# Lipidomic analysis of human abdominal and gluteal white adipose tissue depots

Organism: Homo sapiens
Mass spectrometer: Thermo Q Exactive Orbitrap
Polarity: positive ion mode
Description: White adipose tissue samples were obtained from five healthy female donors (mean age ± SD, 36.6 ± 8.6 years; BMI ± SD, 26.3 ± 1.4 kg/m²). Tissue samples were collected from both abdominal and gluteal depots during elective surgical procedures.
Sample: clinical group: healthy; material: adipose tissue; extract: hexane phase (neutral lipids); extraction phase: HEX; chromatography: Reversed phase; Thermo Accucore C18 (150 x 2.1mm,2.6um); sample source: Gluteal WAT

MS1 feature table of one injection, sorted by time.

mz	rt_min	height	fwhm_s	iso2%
528.4264	9.39	5.7e4	27	-
536.1666	9.44	1.1e6	19	28
485.3610	9.44	1.7e5	19	-
554.4792	9.44	1.5e5	19	-
308.2800	9.44	7.7e4	208	-
575.5040	9.44	7.3e4	142	-
443.8330	9.44	6.8e4	123	-
404.3013	9.44	5.8e4	43	-
445.3684	9.48	1.1e6	16	-
618.3493	9.48	1.0e5	376	-
782.6505	9.48	6.4e4	24	-
702.8642	9.48	5.6e4	27	-
563.8221	9.48	5.4e4	51	-
468.3373	9.53	9.9e5	11	-
493.3901	9.53	2.8e5	16	-
607.3921	9.57	5.2e5	11	-
652.4500	9.57	3.9e5	11	-
624.4189	9.57	3.6e5	11	-
295.2125	9.57	6.1e4	65	-
495.8348	9.57	6.1e4	118	-
514.8777	9.61	7.4e4	61	-
878.7479	9.61	7.2e4	67	-
776.6414	9.61	5.8e4	59	-
412.8539	9.61	5.7e4	70	-
461.3409	9.66	8.6e5	11	-
579.4270	9.66	7.2e4	48	-
454.8662	9.66	6.9e4	139	-
433.3657	9.66	6.6e4	27	-
505.8924	9.66	6.2e4	11	-
450.3585	9.66	6.2e4	38	-
284.9106	9.66	5.9e4	19	-
624.5210	9.70	1.2e5	21	-
562.4840	9.70	9.9e4	32	-
540.4105	9.70	9.0e4	32	-
644.4934	9.75	6.1e4	48	-
536.5049	9.79	1.9e5	11	-
479.2626	9.79	6.3e4	16	-
315.2535	9.79	6.3e4	40	-
894.8062	9.79	5.9e4	32	-
539.4083	9.84	2.6e5	35	-
606.5103	9.84	1.9e5	13	-
514.4103	9.84	7.9e4	62	-
601.5229	9.84	5.9e4	24	-
580.4947	9.92	1.2e5	13	-
758.5711	9.92	8.8e4	40	-
528.4264	9.92	5.9e4	13	-
558.4025	9.92	5.9e4	38	-
561.1106	9.92	5.7e4	13	-
522.5983	9.97	2.7e5	30	-
647.4236	9.97	1.6e5	19	-
494.8307	9.97	6.3e4	62	-
889.7699	9.97	6.1e4	51	-
726.0230	9.97	6.0e4	16	-
998.2906	10.02	6.5e5	8	94
519.4395	10.02	1.9e5	40	-
259.1909	10.02	7.2e4	59	-
558.4715	10.02	7.0e4	11	-
385.1545	10.02	6.1e4	56	-
628.4988	10.10	5.8e4	32	-
424.2031	10.10	5.3e4	24	-
905.7648	10.15	7.6e4	72	-
342.8691	10.15	6.8e4	53	-
335.1258	10.20	5.2e5	224	-
328.3579	10.20	7.3e4	139	-
349.0605	10.20	7.0e4	43	-
546.8323	10.20	6.5e4	97	-
301.1415	10.24	6.6e5	211	-
509.5052	10.24	4.5e5	13	-
531.4869	10.24	2.2e5	13	-
493.1229	10.24	1.0e5	285	-
768.6348	10.24	6.8e4	64	-
280.2356	10.24	6.4e4	69	-
520.4427	10.24	6.4e4	24	-
521.3190	10.28	3.9e5	11	-
299.1106	10.28	2.0e5	208	-
554.4278	10.28	1.7e5	24	-
447.3836	10.28	1.7e5	110	-
374.0636	10.28	6.7e4	166	-
511.3559	10.33	1.2e5	16	-
497.4574	10.33	1.1e5	35	-
514.4844	10.33	1.0e5	35	-
881.7591	10.33	1.0e5	54	-
624.8481	10.33	8.5e4	179	-
354.8950	10.33	8.0e4	179	-
359.2052	10.33	7.8e4	195	-
838.7478	10.33	7.7e4	251	-
313.0976	10.33	7.6e4	11	-
386.3787	10.33	7.3e4	11	-
863.7907	10.33	6.7e4	27	-
837.7388	10.33	6.5e4	69	-
267.2323	10.33	5.8e4	51	-
473.3997	10.37	8.7e5	16	-
518.4577	10.37	8.4e5	16	-
357.1474	10.37	8.3e5	21	-
371.1632	10.37	6.6e5	21	-
531.4418	10.37	6.0e5	21	-
343.1318	10.37	3.4e5	21	-
385.1788	10.37	2.7e5	19	-
365.1059	10.37	2.1e5	485	-
585.4507	10.37	1.7e5	11	-
